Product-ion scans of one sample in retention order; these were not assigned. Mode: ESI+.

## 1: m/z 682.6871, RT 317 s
Mass	RA
73.0321	12
80.0586	12
87.0483	13
89.0642	65
102.0725	30
117.0965	5
124.0867	34
131.0762	7
133.0923	100
134.0960	6
144.0836	14
146.1008	18
155.1065	9
166.0981	10
168.1149	7
175.1040	4
177.1207	46
188.1119	5
221.1493	10
393.2276	5
437.2568	4
481.2854	4

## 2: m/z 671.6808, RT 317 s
Mass	RA
73.0320	14
80.0587	18
87.0484	18
89.0642	73
90.0675	4
102.0725	35
113.0658	4
117.0962	6
124.0866	35
131.0755	8
133.0922	100
134.0954	5
144.0836	14
146.1009	19
155.1060	9
166.0978	11
168.1149	7
175.1044	6
177.1208	46
188.1121	4
221.1491	10
393.2285	5

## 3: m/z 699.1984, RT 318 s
Mass	RA
73.0314	15
80.0578	13
87.0474	15
89.0632	64
102.0714	33
111.0770	4
113.0639	4
115.0797	3
117.0955	6
124.0852	37
131.0749	7
133.0908	100
134.0943	6
144.0822	3
146.0991	18
155.1046	13
168.1130	5
175.1027	5
177.1185	40
178.1216	3
221.1463	7

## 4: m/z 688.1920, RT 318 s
Mass	RA
73.0315	14
80.0576	14
87.0475	15
89.0632	62
102.0713	34
111.0772	4
113.0637	4
115.0794	3
117.0953	6
124.0851	38
131.0748	7
133.0908	100
134.0941	6
144.0819	3
146.0990	17
155.1046	12
159.1070	4
168.1131	5
175.1029	5
177.1185	41
178.1217	4
221.1462	7

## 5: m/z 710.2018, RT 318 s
Mass	RA
73.0316	13
80.0576	12
87.0475	13
89.0632	57
102.0714	30
111.0767	3
113.0640	4
117.0953	6
124.0851	37
131.0748	7
133.0907	100
134.0941	7
144.0822	3
146.0990	18
155.1047	14
168.1128	5
175.1023	6
177.1185	43
178.1220	4
199.1328	3
221.1463	8

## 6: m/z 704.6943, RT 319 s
Mass	RA
73.0315	15
80.0578	15
87.0475	18
89.0631	70
102.0715	38
111.0770	4
113.0636	4
117.0951	7
124.0851	38
131.0750	7
133.0908	100
134.0942	5
144.0822	11
146.0991	21
155.1046	10
166.0959	7
168.1131	7
175.1027	5
177.1186	42
178.1219	4
188.1100	4
221.1463	10

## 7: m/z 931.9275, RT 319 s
Mass	RA
73.0314	4
80.0577	6
87.0475	14
89.0632	49
102.0716	20
113.0634	6
117.0951	7
124.0852	27
131.0750	9
133.0907	100
134.0945	5
144.0819	4
146.0992	19
155.1046	14
159.1069	4
168.1133	10
175.1027	9
177.1185	55
178.1212	5
199.1325	7
221.1459	14
265.1745	5

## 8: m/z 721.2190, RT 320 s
Mass	RA
73.0321	14
80.0583	14
87.0482	15
89.0639	63
102.0722	33
111.0779	3
113.0647	4
115.0808	4
117.0962	7
124.0862	38
131.0761	7
133.0919	100
134.0954	7
146.1003	19
155.1059	14
159.1089	3
168.1143	6
175.1040	5
177.1201	42
178.1241	4
199.1340	3
221.1482	8

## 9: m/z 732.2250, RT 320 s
Mass	RA
73.0320	11
80.0583	11
87.0482	14
89.0639	56
102.0722	31
111.0779	3
113.0647	4
117.0962	6
124.0861	38
131.0761	7
133.0918	100
134.0953	7
146.1002	19
155.1059	14
159.1085	3
168.1142	6
175.1038	5
177.1199	44
178.1238	4
199.1341	4
221.1481	9

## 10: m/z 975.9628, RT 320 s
Mass	RA
73.0320	4
80.0583	5
87.0481	12
89.0639	48
102.0721	18
113.0647	5
117.0963	9
124.0862	26
131.0760	10
133.0918	100
134.0956	7
146.1003	18
155.1059	15
159.1086	4
168.1141	8
175.1040	9
177.1201	52
178.1234	4
199.1345	7
219.1324	4
221.1481	15
265.1764	6

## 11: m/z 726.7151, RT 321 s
Mass	RA
73.0320	13
80.0585	15
87.0479	18
89.0638	66
102.0721	33
111.0779	3
113.0649	4
115.0805	4
117.0962	7
124.0861	38
131.0759	8
133.0918	100
134.0954	5
144.0828	6
146.1001	19
155.1059	11
166.0975	5
168.1144	6
175.1046	5
177.1199	39
199.1343	3
221.1482	7

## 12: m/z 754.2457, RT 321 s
Mass	RA
73.0326	12
80.0590	12
87.0489	15
89.0646	61
102.0731	31
111.0786	3
113.0655	4
115.0813	4
117.0971	7
124.0872	36
131.0770	7
133.0928	100
134.0963	6
146.1014	20
155.1071	14
159.1097	3
168.1157	7
175.1054	6
177.1214	42
178.1248	3
199.1355	4
221.1497	9

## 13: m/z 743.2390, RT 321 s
Mass	RA
73.0326	12
80.0588	13
87.0489	15
89.0645	58
90.0683	3
102.0729	32
111.0790	4
113.0656	5
117.0973	6
124.0871	37
131.0770	6
133.0929	100
134.0963	6
146.1013	20
155.1071	14
159.1095	3
168.1154	6
175.1052	6
177.1213	42
178.1248	3
199.1356	4
221.1496	9

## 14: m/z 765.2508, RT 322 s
Mass	RA
73.0326	11
80.0590	11
87.0489	14
89.0646	56
102.0730	31
111.0789	3
113.0656	4
117.0972	7
124.0872	36
131.0769	8
133.0928	100
134.0964	6
146.1013	20
155.1072	14
159.1098	3
168.1159	7
175.1055	6
177.1214	45
178.1247	4
199.1356	4
221.1499	9

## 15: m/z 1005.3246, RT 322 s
Mass	RA
73.0325	4
80.0590	5
87.0488	12
89.0646	46
102.0729	15
113.0655	5
117.0971	9
124.0871	24
131.0771	10
133.0929	100
134.0963	6
146.1013	19
155.1073	15
159.1096	4
168.1156	9
175.1054	9
177.1212	54
190.1299	5
199.1357	8
219.1342	5
221.1498	15
265.1781	6

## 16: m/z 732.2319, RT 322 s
Mass	RA
73.0324	12
80.0587	14
87.0488	17
89.0647	55
90.0683	3
102.0730	33
111.0784	5
113.0659	5
117.0976	6
124.0872	36
131.0768	7
133.0928	100
134.0967	7
146.1012	22
155.1071	14
159.1095	3
168.1155	5
175.1057	7
177.1213	46
178.1248	5
199.1362	4
221.1492	9

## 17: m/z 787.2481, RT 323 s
Mass	RA
73.0310	10
80.0571	11
87.0469	14
89.0626	55
102.0707	29
113.0632	5
115.0790	3
117.0945	7
124.0844	37
131.0739	8
133.0898	100
134.0933	7
146.0980	21
155.1036	15
159.1061	4
168.1118	7
175.1013	6
177.1173	45
178.1207	4
199.1311	5
221.1446	10

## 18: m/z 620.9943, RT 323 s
Mass	RA
73.0308	20
80.0572	17
87.0468	17
89.0625	71
90.0658	4
102.0706	42
111.0760	4
113.0630	3
115.0783	3
117.0945	6
124.0842	40
131.0740	6
133.0897	100
134.0934	6
146.0979	16
155.1035	10
168.1117	4
175.1017	4
177.1171	35
178.1205	3
221.1444	5

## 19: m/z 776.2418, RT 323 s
Mass	RA
73.0309	10
80.0570	11
87.0467	15
89.0624	55
102.0706	32
111.0760	4
113.0629	5
117.0942	7
124.0841	39
131.0740	8
133.0897	100
134.0930	7
146.0979	21
155.1035	15
159.1063	3
168.1114	7
175.1012	6
177.1173	44
178.1209	4
199.1307	4
221.1444	9

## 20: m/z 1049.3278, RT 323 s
Mass	RA
80.0570	4
87.0468	14
89.0625	44
102.0705	16
113.0632	6
117.0944	9
124.0841	22
131.0740	10
133.0898	100
134.0930	7
146.0978	16
155.1034	13
159.1059	5
168.1118	9
175.1015	10
177.1172	56
178.1205	4
190.1253	4
199.1309	7
219.1293	4
221.1446	15
265.1718	6

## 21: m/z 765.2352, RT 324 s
Mass	RA
73.0307	9
80.0572	12
87.0468	16
89.0623	54
102.0707	33
113.0628	5
117.0940	8
124.0840	33
131.0740	8
133.0897	100
134.0931	7
146.0981	19
155.1034	14
159.1056	3
168.1121	7
175.1016	6
177.1172	44
178.1207	3
199.1309	4
221.1452	9

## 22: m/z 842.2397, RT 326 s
Mass	RA
73.0272	8
80.0530	9
87.0422	14
89.0579	52
102.0654	26
113.0573	5
115.0730	3
117.0882	7
124.0779	36
131.0673	8
133.0829	100
134.0864	7
146.0904	21
155.0954	15
159.0979	3
168.1030	8
175.0927	7
177.1081	47
178.1115	3
199.1211	5
221.1332	11
265.1584	3

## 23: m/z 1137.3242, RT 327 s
Mass	RA
87.0424	14
89.0579	44
102.0654	13
113.0571	6
117.0882	9
124.0777	20
131.0671	10
133.0828	100
134.0864	6
146.0904	15
155.0958	11
159.0977	4
161.1133	4
168.1034	8
175.0922	12
177.1081	54
178.1117	5
190.1153	4
199.1207	7
219.1175	5
221.1331	16
265.1582	6

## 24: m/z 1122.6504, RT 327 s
Mass	RA
80.0533	4
87.0424	15
89.0580	44
102.0650	13
113.0571	5
117.0884	10
124.0779	19
131.0675	8
133.0828	100
134.0863	6
146.0903	15
155.0958	11
159.0978	4
161.1139	5
168.1030	8
175.0925	10
177.1084	52
178.1115	4
199.1208	6
219.1173	6
221.1330	15
265.1581	6

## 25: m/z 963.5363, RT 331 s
Mass	RA
73.0257	5
80.0514	6
87.0402	14
89.0560	49
102.0630	20
113.0545	5
117.0857	9
124.0751	27
131.0643	9
133.0799	100
134.0835	6
144.0704	6
146.0872	20
155.0922	12
159.0942	4
166.0829	6
168.0994	9
175.0887	9
177.1040	52
190.1112	5
199.1158	5
221.1282	13

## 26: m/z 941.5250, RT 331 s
Mass	RA
73.0254	6
80.0512	6
87.0403	13
89.0558	49
102.0630	21
113.0546	5
117.0860	9
124.0751	29
131.0646	9
133.0799	100
134.0835	6
144.0707	5
146.0869	22
155.0920	12
166.0825	5
168.0991	10
175.0883	7
177.1041	50
178.1075	5
190.1111	5
199.1166	6
221.1286	12

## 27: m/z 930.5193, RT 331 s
Mass	RA
73.0255	6
80.0511	7
87.0405	15
89.0559	52
102.0630	23
113.0546	5
117.0855	9
124.0750	31
131.0646	9
133.0798	100
134.0832	6
144.0708	6
146.0871	23
155.0919	14
166.0827	8
168.0997	8
175.0876	8
177.1044	50
178.1075	4
190.1106	4
199.1159	5
221.1283	12

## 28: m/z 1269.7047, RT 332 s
Mass	RA
87.0404	14
89.0560	47
102.0628	11
113.0547	6
117.0860	11
124.0752	14
131.0641	12
133.0799	100
134.0835	7
144.0708	6
146.0874	12
155.0911	8
159.0940	5
166.0823	6
168.0997	8
175.0889	12
177.1040	53
178.1076	5
199.1162	5
219.1125	6
221.1283	16
265.1524	7

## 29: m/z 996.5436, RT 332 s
Mass	RA
73.0246	5
87.0395	14
89.0551	50
102.0621	18
113.0533	7
117.0845	9
124.0738	26
131.0628	9
133.0785	100
134.0822	6
144.0688	8
146.0856	20
155.0903	11
159.0925	5
166.0808	8
168.0974	10
175.0864	10
177.1023	53
188.0927	5
199.1141	6
221.1261	16
265.1494	5

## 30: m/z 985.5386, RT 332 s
Mass	RA
73.0247	5
80.0503	6
87.0396	14
89.0549	47
102.0621	17
113.0532	6
117.0841	9
124.0736	26
131.0630	10
133.0784	100
134.0826	7
144.0686	8
146.0856	19
155.0904	11
166.0808	9
168.0975	9
175.0867	9
177.1021	52
188.0925	5
190.1096	5
199.1138	5
221.1257	15

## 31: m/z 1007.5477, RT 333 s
Mass	RA
80.0506	5
87.0394	14
89.0550	47
102.0620	19
113.0533	5
117.0843	10
124.0737	24
131.0628	9
133.0785	100
134.0821	7
144.0687	10
146.0858	19
155.0902	10
159.0931	5
166.0806	9
168.0972	9
175.0862	10
177.1022	54
188.0926	6
199.1140	6
221.1261	15
265.1495	5

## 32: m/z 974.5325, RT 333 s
Mass	RA
73.0245	6
80.0503	6
87.0395	13
89.0550	52
102.0617	21
113.0531	6
117.0841	8
124.0739	29
131.0628	9
133.0783	100
134.0814	6
144.0689	10
146.0853	23
155.0906	15
159.0928	6
166.0804	10
168.0971	10
175.0864	11
177.1023	57
188.0929	8
199.1138	5
221.1258	15

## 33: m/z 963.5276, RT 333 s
Mass	RA
73.0247	6
80.0501	6
87.0395	13
89.0550	48
102.0619	18
113.0539	7
117.0848	9
124.0740	26
131.0636	8
133.0784	100
134.0819	9
144.0689	10
146.0857	16
155.0899	15
166.0805	15
168.0977	7
175.0869	9
177.1020	48
188.0918	10
199.1145	7
210.1051	6
221.1263	15

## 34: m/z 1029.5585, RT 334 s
Mass	RA
80.0503	5
87.0395	12
89.0549	46
102.0617	15
113.0529	7
117.0844	8
124.0737	22
131.0628	9
133.0785	100
134.0814	7
144.0691	13
146.0853	16
155.0908	10
166.0811	14
168.0975	9
175.0863	9
177.1024	55
178.1063	5
188.0933	10
210.1046	6
221.1261	16
265.1484	5

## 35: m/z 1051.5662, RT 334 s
Mass	RA
87.0397	13
89.0550	54
102.0620	15
113.0532	7
117.0849	9
124.0736	19
131.0629	11
133.0784	100
134.0822	6
144.0690	18
146.0859	14
155.0901	9
159.0928	6
166.0804	14
168.0975	10
175.0864	9
177.1023	56
188.0927	10
190.1091	7
210.1043	9
221.1263	15
265.1497	5

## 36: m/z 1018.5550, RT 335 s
Mass	RA
87.0389	14
89.0549	53
102.0616	13
113.0538	7
117.0852	14
124.0739	23
131.0629	10
133.0786	100
134.0823	7
144.0687	19
146.0857	19
155.0909	9
159.0932	6
166.0807	19
168.0968	12
175.0860	11
177.1027	57
188.0933	12
199.1150	7
210.1045	10
221.1256	15
232.1162	7

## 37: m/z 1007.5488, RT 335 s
Mass	RA
87.0396	12
89.0546	43
102.0625	14
117.0842	10
124.0738	22
131.0625	10
133.0784	100
134.0823	6
144.0686	19
146.0851	20
155.0898	6
159.0927	7
166.0812	17
168.0976	6
175.0864	8
177.1025	52
188.0925	12
199.1150	6
210.1033	15
221.1262	14
232.1174	8
254.1271	6

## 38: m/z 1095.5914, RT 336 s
Mass	RA
87.0405	16
89.0560	47
102.0628	10
117.0852	8
124.0755	17
133.0798	100
134.0836	6
144.0700	17
146.0870	10
155.0930	6
166.0829	20
168.1000	6
175.0888	7
177.1042	50
178.1071	7
188.0947	13
210.1066	9
221.1278	13
232.1189	6
254.1296	6
265.1516	7
1095.5779	47

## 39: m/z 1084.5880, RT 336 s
Mass	RA
87.0406	16
89.0561	59
102.0625	10
113.0549	9
117.0858	9
124.0751	20
131.0639	9
133.0800	100
144.0704	19
146.0880	16
155.0925	9
159.0942	9
166.0833	23
168.0999	8
175.0892	10
177.1041	65
188.0942	21
210.1083	8
221.1274	13
232.1187	11
265.1516	8
1084.5718	42

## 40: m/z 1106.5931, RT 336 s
Mass	RA
87.0401	10
89.0560	52
102.0628	11
113.0551	7
117.0861	7
124.0748	13
131.0639	7
133.0800	100
144.0708	21
146.0868	12
157.0781	7
166.0825	25
168.0990	7
175.0874	12
177.1040	52
179.0906	6
188.0956	9
199.1148	7
210.1062	9
221.1291	14
232.1206	8
1106.5851	34

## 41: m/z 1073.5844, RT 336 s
Mass	RA
87.0410	11
89.0562	41
102.0632	12
117.0864	7
124.0750	21
131.0637	13
133.0799	100
134.0847	6
144.0701	16
146.0873	16
155.0930	6
166.0831	23
168.0985	7
175.0872	8
177.1041	55
188.0952	17
210.1063	13
221.1279	14
232.1197	10
254.1329	6
265.1526	6
309.1775	5

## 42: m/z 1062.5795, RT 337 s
Mass	RA
87.0399	12
89.0562	52
102.0618	13
113.0545	9
117.0858	8
124.0749	20
131.0641	11
133.0804	100
144.0713	25
146.0882	9
155.0932	7
166.0822	27
168.1000	8
175.0875	8
177.1031	43
188.0940	18
210.1102	9
221.1275	20
232.1184	9
254.1307	7
265.1516	7
397.2526	11

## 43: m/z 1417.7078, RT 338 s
Mass	RA
339.2573	4
357.2671	100
358.2701	25
359.2737	3
375.2770	22
376.2794	4
749.5422	3
767.5545	7
768.5571	4
847.5059	4
865.5204	5

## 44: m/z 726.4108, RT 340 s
Mass	RA
73.0258	10
80.0522	10
87.0415	16
89.0569	62
102.0642	22
124.0766	34
131.0658	6
133.0822	100
134.0859	6
144.0723	29
146.0895	20
155.0948	8
166.0853	22
168.1030	6
177.1071	43
188.0979	17
210.1099	10
221.1317	14
232.1211	8
254.1340	6
569.3016	6
723.3891	6

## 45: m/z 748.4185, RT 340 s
Mass	RA
73.0266	9
80.0527	7
87.0411	14
89.0576	67
102.0651	21
113.0564	8
124.0766	35
133.0817	100
144.0726	32
146.0885	17
155.0935	7
166.0854	28
168.1014	10
177.1068	66
178.1091	7
188.0979	17
210.1101	10
221.1322	12
232.1217	11
254.1322	9
569.3000	7
745.3965	10

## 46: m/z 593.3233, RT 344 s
Mass	RA
89.0584	8
102.0656	3
124.0752	9
133.0838	11
166.0858	3
177.1089	5
180.0990	100
181.1021	12
303.1650	53
304.1678	11
343.1595	16
344.1671	12
468.2413	11
469.2436	3

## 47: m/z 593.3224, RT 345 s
Mass	RA
89.0584	5
124.0746	8
133.0837	5
180.0988	100
181.1022	11
303.1649	48
304.1680	10
343.1594	13
344.1653	10
468.2404	9

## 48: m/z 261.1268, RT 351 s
Mass	RA
95.0882	12
99.0832	7
101.0614	7
105.0646	7
107.0856	5
109.0646	5
130.9993	8
139.0067	7
145.0976	7
175.0295	9
259.1129	21
261.1293	100

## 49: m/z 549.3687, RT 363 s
Mass	RA
89.0599	7
130.0683	5
176.1095	10
200.1113	5
218.1290	5
262.1601	7
280.1581	6
306.1870	8
324.1837	17
350.2067	6
368.2091	23
369.2122	6
376.2163	6
394.2354	6
412.2357	36
413.2387	9
456.2797	5
468.2983	100
469.3000	31
470.3020	8
500.3056	7
512.3429	17

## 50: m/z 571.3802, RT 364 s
Mass	RA
89.0600	15
123.0405	7
130.0697	6
133.0857	10
137.0569	6
176.1099	12
262.1498	6
283.0585	25
289.1526	10
306.1875	7
324.1838	15
350.2089	10
368.2087	26
376.2150	7
412.2350	26
413.2371	7
456.2656	9
468.2979	100
469.3003	28
470.2963	12
512.3336	17
556.3662	21

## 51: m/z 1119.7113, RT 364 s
Mass	RA
87.0449	1
97.0668	1
113.0611	1
123.0803	1
133.0871	1
139.0060	1
169.0895	1
177.1115	1
209.0755	1
253.1428	1
279.1556	1
329.1935	1
379.1726	1
497.2271	1
555.2728	1
601.3179	1
617.2696	1
629.3201	1
669.3317	1
813.5255	1
1101.6816	1
1119.7109	100

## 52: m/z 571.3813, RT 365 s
Mass	RA
89.0592	9
176.1092	9
230.2489	8
262.1579	5
280.1582	6
306.1852	7
324.1840	15
350.2064	8
368.2090	22
376.2203	6
394.2380	5
412.2348	28
413.2385	7
438.2653	7
456.2646	13
468.2974	100
469.3005	24
470.2990	7
512.3280	18
513.3339	6
556.3689	16
557.3721	6

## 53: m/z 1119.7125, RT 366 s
Mass	RA
89.0567	1
123.0807	2
139.0757	2
158.0924	1
171.1006	1
181.0822	2
195.0957	2
209.0801	1
230.2495	3
237.1083	1
253.0765	1
263.0441	1
281.1370	1
282.1050	1
293.1676	1
323.1506	1
327.1497	1
543.2465	1
601.2884	1
613.2931	1
1117.7048	1
1119.7115	100

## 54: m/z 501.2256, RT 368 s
Mass	RA
97.0645	4
111.0831	5
113.0570	3
119.0856	4
123.0425	12
123.0798	8
137.0562	6
142.9382	100
144.9338	6
155.0733	3
165.0505	5
179.0700	4
179.1053	6
181.0516	4
181.0822	8
197.0759	5
209.0778	4
223.0931	4
230.2479	26
237.1109	5
239.1268	4
295.1453	3

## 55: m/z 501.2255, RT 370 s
Mass	RA
121.0622	8
123.0404	25
123.0782	13
137.0587	10
139.0745	7
142.9379	100
179.0686	9
179.1060	8
181.0825	18
183.0646	10
195.0996	13
197.0781	12
223.0956	9
230.2467	18
235.1299	8
237.1101	10
251.1250	7
255.1182	19
267.1190	7
293.1723	8
297.1309	7
499.2455	7

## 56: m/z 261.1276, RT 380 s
Mass	RA
97.0633	9
109.0669	7
123.0795	14
137.0953	5
139.0055	5
151.1106	5
175.0270	7
259.1149	31
261.1305	100

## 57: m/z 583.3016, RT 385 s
Mass	RA
123.0407	6
123.0795	3
133.0860	4
137.0564	5
142.9391	19
181.0823	8
193.0820	3
197.0773	4
209.0771	7
211.0921	4
265.1424	4
267.1191	19
267.1557	4
268.1226	4
269.1343	16
271.1154	6
329.1560	4
337.1045	100
338.1073	19
339.1079	5
581.2738	4
583.3027	42

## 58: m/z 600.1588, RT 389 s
Mass	RA
123.0415	11
143.0490	6
181.0829	5
209.0777	8
266.0721	19
278.0725	11
279.0751	6
292.0889	8
294.0678	33
295.0717	9
296.0631	7
337.1042	8
410.1292	100
411.1319	32
412.1267	31
413.1317	7
454.1189	25
455.1207	7
456.1158	7
479.3467	14
481.3645	8
600.1567	11

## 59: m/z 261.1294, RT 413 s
Mass	RA
81.0708	6
97.0641	9
105.0694	6
109.0632	10
109.0977	5
115.0739	8
131.0838	8
135.0810	6
139.0067	8
145.1006	7
151.1128	5
161.1324	11
173.1319	6
205.1201	6
227.1776	5
259.1154	23
261.1312	100

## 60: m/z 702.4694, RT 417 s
Mass	RA
89.0589	10
97.0646	9
101.0969	9
113.0596	9
123.0421	21
133.0850	9
137.0567	22
145.1218	10
179.0654	9
181.0836	16
195.0964	11
197.0770	13
209.0783	13
237.1102	15
253.1019	9
323.1429	11
329.1558	15
341.1586	10
385.1784	9
468.2954	100
469.2955	27
656.4523	10

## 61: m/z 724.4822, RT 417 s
Mass	RA
89.0596	15
101.0963	15
123.0408	31
123.0796	9
137.0581	15
145.1222	13
177.1100	9
193.0821	10
195.0987	10
209.0790	17
211.0940	10
221.1154	11
235.1277	10
237.1077	11
239.1257	10
295.1507	10
311.1470	18
381.1844	14
468.2987	100
469.2979	30
470.2969	17
656.4579	11

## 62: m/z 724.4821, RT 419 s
Mass	RA
89.0595	31
101.0957	18
123.0407	22
123.0806	16
133.0865	16
145.1212	18
176.1115	13
177.1137	14
181.0821	15
197.0806	14
209.0771	15
223.0952	15
235.1300	13
237.1102	16
295.1479	19
412.2357	14
468.2971	100
469.3002	50
470.3011	15
512.3229	44
630.3811	14
656.4569	15

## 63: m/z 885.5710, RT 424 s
Mass	RA
113.0603	6
123.0418	19
123.0805	10
137.0542	9
169.0846	7
177.0873	8
195.0982	7
197.0764	7
209.0792	12
251.1257	6
255.1195	9
267.1189	7
281.1335	6
311.1482	6
351.1774	6
365.1949	6
399.1576	6
427.1864	7
439.2283	6
467.2634	6
883.4255	7
885.5745	100

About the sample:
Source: Homo sapiens
Mass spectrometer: maXis
Study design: Untargeted LC-MS/MS of human fecal swab extracts to test swab collection and wash extraction for a feeding study. Samples are fecal swabs, run with extraction blanks and standard mixes.
Material: feces (swab extract)
Method: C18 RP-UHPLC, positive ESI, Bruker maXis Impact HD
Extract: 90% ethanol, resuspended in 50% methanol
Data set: feeding study
Tags: human, fecal, swab wash test
